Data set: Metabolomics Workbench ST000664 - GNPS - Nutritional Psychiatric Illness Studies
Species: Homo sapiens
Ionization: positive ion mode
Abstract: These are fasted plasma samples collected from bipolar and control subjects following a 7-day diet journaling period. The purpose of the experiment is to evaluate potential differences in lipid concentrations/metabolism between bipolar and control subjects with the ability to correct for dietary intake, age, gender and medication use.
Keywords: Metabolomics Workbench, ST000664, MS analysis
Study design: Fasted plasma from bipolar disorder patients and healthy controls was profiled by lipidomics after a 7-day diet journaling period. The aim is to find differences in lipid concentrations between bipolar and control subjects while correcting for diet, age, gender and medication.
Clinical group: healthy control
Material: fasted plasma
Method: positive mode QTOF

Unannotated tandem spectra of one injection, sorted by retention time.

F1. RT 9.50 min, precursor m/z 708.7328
strong (>30%): 708.7377
medium (5-30%): 59.0629 673.5804 369.3470 691.5785 673.6017
weak (<5%): 367.3260 673.6891 593.5021 282.3207 370.3532 149.1310 147.1179 257.2281 367.3485 259.2455 411.3613 411.3785

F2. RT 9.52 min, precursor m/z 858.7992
strong (>30%): 547.4703 549.4831 841.6910
medium (5-30%): 858.7977 575.5017 184.0732 573.4827 613.4816
weak (<5%): 601.5212 585.4550 599.4925

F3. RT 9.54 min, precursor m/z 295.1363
strong (>30%): 195.0361 237.0830 116.9684
medium (5-30%): 134.9784 295.1349

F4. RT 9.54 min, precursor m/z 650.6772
strong (>30%): 650.6783 632.6559
medium (5-30%): 282.3153 268.3056 368.3913 614.6340
weak (<5%): 264.2651 633.5895 633.6357 282.2827 632.6974 296.3456

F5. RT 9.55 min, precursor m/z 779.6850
strong (>30%): 779.6846
medium (5-30%): 59.0630 744.6231
weak (<5%): 221.0482 474.3295 473.3310 762.6312 222.0493 761.6604 726.5989 762.6589 462.3025 492.3513 743.4559 726.6327 237.0412 491.3348 461.2943 490.3292 506.4286

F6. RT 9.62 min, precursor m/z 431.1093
strong (>30%): 237.0831 195.0355
medium (5-30%): 116.9679

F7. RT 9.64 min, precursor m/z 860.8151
strong (>30%): 601.5164
medium (5-30%): 573.4842 575.5029
weak (<5%): 561.4510

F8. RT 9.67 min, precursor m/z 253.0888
strong (>30%): 195.0360 116.9686 59.0632
medium (5-30%): 253.0896 134.9783

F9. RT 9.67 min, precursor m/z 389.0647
strong (>30%): 195.0359
medium (5-30%): 116.9679 371.0540 389.0642
weak (<5%): 134.9786

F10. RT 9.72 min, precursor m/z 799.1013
strong (>30%): 411.0468 217.0179
medium (5-30%): 605.0739 799.1010
weak (<5%): 587.0546

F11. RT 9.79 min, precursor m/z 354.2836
strong (>30%): 103.0774 175.1326 163.1369
medium (5-30%): 59.0515 195.0340 87.0457 119.0721 337.2031 319.2607 101.0990 232.9807 83.0857
weak (<5%): 294.0113 294.0790

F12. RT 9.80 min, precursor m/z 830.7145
strong (>30%): 830.7195
medium (5-30%): 533.4531 599.4997 550.5508 813.6934
weak (<5%): 535.4700 559.4755 573.4884 812.7824 571.4659 745.6298 184.0731 575.4874 561.4838 531.4468 545.4432 587.5025 575.5074 510.4616 795.6938 574.4789 568.5496 812.7457 771.4931

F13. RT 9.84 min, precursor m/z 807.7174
strong (>30%): 807.7129
medium (5-30%): 59.0633
weak (<5%): 184.0739 548.4746

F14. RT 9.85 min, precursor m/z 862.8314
strong (>30%): 603.5322 575.5015 862.8205
medium (5-30%): 845.7120 563.4666
weak (<5%): 549.4844

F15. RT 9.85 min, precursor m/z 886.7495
strong (>30%): 886.7444 575.5006 577.5159
medium (5-30%): 869.7194 613.4803
weak (<5%): 573.4871 599.5025 603.5298 601.5135

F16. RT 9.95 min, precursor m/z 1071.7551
strong (>30%): 1071.7479 195.0358
weak (<5%): 116.9684

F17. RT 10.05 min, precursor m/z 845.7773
strong (>30%): 548.4749 600.5068 550.4913 828.7140 547.4724 574.4909 546.4604 549.4876 572.4758 599.5029
medium (5-30%): 573.4879 545.4568 602.5216 571.4718 576.5068 810.7040 601.5195 261.2230 575.5020 843.0224 604.5378 578.5208
weak (<5%): 263.2379 262.2261

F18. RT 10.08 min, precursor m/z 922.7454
strong (>30%): 905.7457 603.5235 602.5200 601.5116 576.5056 577.5072 623.4923 625.5061 575.4960 600.5037 622.4893 624.5037
medium (5-30%): 574.4867 651.5226 627.5230 649.5096 599.4995 650.5211 626.5191 621.4867 339.2860 573.4831 919.8093 648.5042 337.2725 340.2926 887.7318 338.2759

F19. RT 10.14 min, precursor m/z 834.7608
strong (>30%): 575.5005 577.5103 549.4877 576.5096 521.4571 603.5350 537.4814 547.4727 561.4767 536.4771 563.4943 535.4648
medium (5-30%): 574.4898 523.4717 562.4865 817.7123 539.4983 538.4833 589.5111 534.4590 560.4745 588.5015 799.7004 548.4794 579.5210 559.4775 573.4872 184.0760

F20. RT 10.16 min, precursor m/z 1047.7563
strong (>30%): 1047.7484 195.0365
medium (5-30%): 853.7150 601.5146 649.5181 647.5013
weak (<5%): 116.9697 599.4996

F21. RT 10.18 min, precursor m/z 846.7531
strong (>30%): 601.5143 549.4838 547.4683 575.4989 573.4836 846.7476 829.7236
medium (5-30%): 603.5287 263.2376 811.7139 844.0337 265.2531 577.5139
weak (<5%): 339.2900 237.2218 245.2269 285.2429 211.2063

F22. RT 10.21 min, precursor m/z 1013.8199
strong (>30%): 1013.8208 953.7090
medium (5-30%): 928.7452 851.7056 954.7050
weak (<5%): 59.0633 575.4902 651.5460 601.5193 953.7725 1010.5583 573.4915 879.7313 599.4911

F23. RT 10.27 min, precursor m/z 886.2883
strong (>30%): 886.2918 581.8326 613.8884
medium (5-30%): 867.8353
weak (<5%): 582.8358 868.8368 580.8329 869.7502 564.5056 588.5078 612.8862 587.5015 586.4896 563.5031 589.5115 590.5148

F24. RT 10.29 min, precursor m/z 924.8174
strong (>30%): 578.5212 907.7633 577.5115 579.5242 576.5057 625.5102 651.5234 627.5273 603.5262 650.5206 624.5049 605.5402 604.5363 602.5204
medium (5-30%): 626.5185 575.5013 601.5167 623.4984 599.5031 429.3719 313.2599 649.5170 889.7502 921.8162 339.2883 314.2665 340.2935 312.2402

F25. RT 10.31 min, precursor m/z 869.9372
strong (>30%): 575.5065 572.5692 561.4882 537.4872 535.4646 811.6024 596.4850
medium (5-30%): 524.4659 570.5651 563.4996 549.5001 547.4788 867.0212 852.8235 600.5183 811.6570 571.4570 577.5279 573.4678 834.7483 552.5085 548.4750 598.5909 589.5237 624.4895 598.4916 576.5184 580.5293

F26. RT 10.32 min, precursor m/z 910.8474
strong (>30%): 577.5169 893.7531 892.8434 637.5159 611.5017 589.5173
medium (5-30%): 563.5002 591.5322 613.5157 623.5002 612.6056 651.5304 625.5182 299.2368 339.2898 313.2720 281.2277
weak (<5%): 264.2685 630.6145 875.7380 262.2526 601.5219 575.4990 877.7224 287.2383

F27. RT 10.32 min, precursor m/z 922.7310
strong (>30%): 577.5150 649.5153 623.5004 905.7542 575.5005
medium (5-30%): 311.2376 603.5331 601.5178 625.5175 313.2725 293.2270 339.2892 919.8132
weak (<5%): 265.2532 887.7420 621.4863 239.2372

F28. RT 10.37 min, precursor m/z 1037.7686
strong (>30%): 1037.7635 195.0362
medium (5-30%): 955.7607
weak (<5%): 116.9685

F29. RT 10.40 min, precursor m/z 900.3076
strong (>30%): 578.5214 600.5049 577.5170 601.5136 626.5209 602.5189 882.7557
medium (5-30%): 599.5001 579.5250 883.7628 603.5289 604.5363 625.5165 627.5247 900.3070 576.5056 287.2370 339.2892 313.2745 605.5404 288.2391 269.2276 203.1792 340.2937 575.4983 598.4905
weak (<5%): 314.2764 270.2296

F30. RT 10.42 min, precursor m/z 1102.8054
strong (>30%): 195.0362 1102.7961
medium (5-30%): 196.0408
weak (<5%): 116.9696 880.7531 1021.6246
